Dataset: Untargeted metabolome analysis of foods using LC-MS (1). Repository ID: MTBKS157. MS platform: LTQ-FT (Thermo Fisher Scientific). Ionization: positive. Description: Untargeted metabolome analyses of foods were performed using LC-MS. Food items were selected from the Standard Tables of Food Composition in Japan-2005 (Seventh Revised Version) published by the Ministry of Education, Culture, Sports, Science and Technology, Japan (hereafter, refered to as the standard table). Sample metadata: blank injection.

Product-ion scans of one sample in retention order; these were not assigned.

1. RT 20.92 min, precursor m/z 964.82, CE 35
670.85 30
858.79 100

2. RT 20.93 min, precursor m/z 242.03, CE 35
196.96 4
200.83 100
223.87 22

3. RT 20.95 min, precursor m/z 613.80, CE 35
156.51 23
265.38 35
586.25 82
613.93 100

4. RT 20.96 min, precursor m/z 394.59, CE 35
349.12 100

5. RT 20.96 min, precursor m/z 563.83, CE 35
505.22 100

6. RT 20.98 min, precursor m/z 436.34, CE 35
390.95 100

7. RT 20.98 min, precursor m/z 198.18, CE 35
79.05 69
82.85 100
95.02 61
97.01 94
99.92 43
111.14 46
121.14 36
156.82 73
161.25 37
180.19 52

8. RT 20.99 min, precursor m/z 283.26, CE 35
109.02 12
135.17 16
149.37 22
177.05 15
213.00 10
237.07 10
241.98 9
247.28 48
264.73 24
265.34 100

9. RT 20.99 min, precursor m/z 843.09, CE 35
582.64 100
792.85 28

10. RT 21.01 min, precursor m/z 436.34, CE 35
223.18 4
260.12 10
278.65 5
351.34 6
390.98 100

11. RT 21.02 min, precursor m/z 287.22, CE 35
125.07 23
162.86 27
177.29 41
189.24 41
198.87 68
222.97 100
245.93 41
259.14 14
263.88 28
269.15 40

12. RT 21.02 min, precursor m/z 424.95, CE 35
215.37 38
239.77 100
365.22 27
406.73 39

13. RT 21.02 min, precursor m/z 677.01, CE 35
544.48 63
597.15 42
618.01 90
644.97 100
659.05 20

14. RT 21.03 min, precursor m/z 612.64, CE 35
595.17 100

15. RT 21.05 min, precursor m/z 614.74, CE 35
578.47 100
596.82 84

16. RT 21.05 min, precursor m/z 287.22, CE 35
162.69 27
187.11 60
199.24 49
225.07 17
245.46 12
269.08 100
269.94 32
277.90 22

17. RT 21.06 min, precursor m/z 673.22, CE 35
398.90 77
520.79 26
534.74 44
556.76 49
593.54 100

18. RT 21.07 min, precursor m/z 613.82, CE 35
191.71 100
595.80 84

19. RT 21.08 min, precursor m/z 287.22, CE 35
125.22 54
211.28 61
224.79 45
247.10 38
250.85 100
257.06 74
263.82 86
268.91 76

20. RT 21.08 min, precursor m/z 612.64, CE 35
556.90 86
566.99 100
577.14 64
593.98 29
595.18 68

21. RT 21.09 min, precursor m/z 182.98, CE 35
141.89 100
159.79 5

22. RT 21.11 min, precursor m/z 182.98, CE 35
141.90 100

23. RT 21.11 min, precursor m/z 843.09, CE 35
467.86 25
654.15 100

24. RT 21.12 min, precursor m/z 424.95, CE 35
338.02 40
381.47 35
392.65 49
399.32 47
406.35 21
407.32 100
408.52 15

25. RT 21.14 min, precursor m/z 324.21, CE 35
268.14 100

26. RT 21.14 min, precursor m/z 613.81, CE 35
351.01 18
488.14 100
566.09 18

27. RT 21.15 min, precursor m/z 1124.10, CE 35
892.50 89
977.32 100

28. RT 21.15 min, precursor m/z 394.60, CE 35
139.11 67
159.96 79
170.23 27
265.06 21
279.54 34
293.10 68
324.31 77
339.30 37
353.07 100

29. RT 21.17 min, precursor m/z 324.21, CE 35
268.16 100

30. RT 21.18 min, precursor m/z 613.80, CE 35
262.89 43
456.93 28
464.12 48
592.43 100
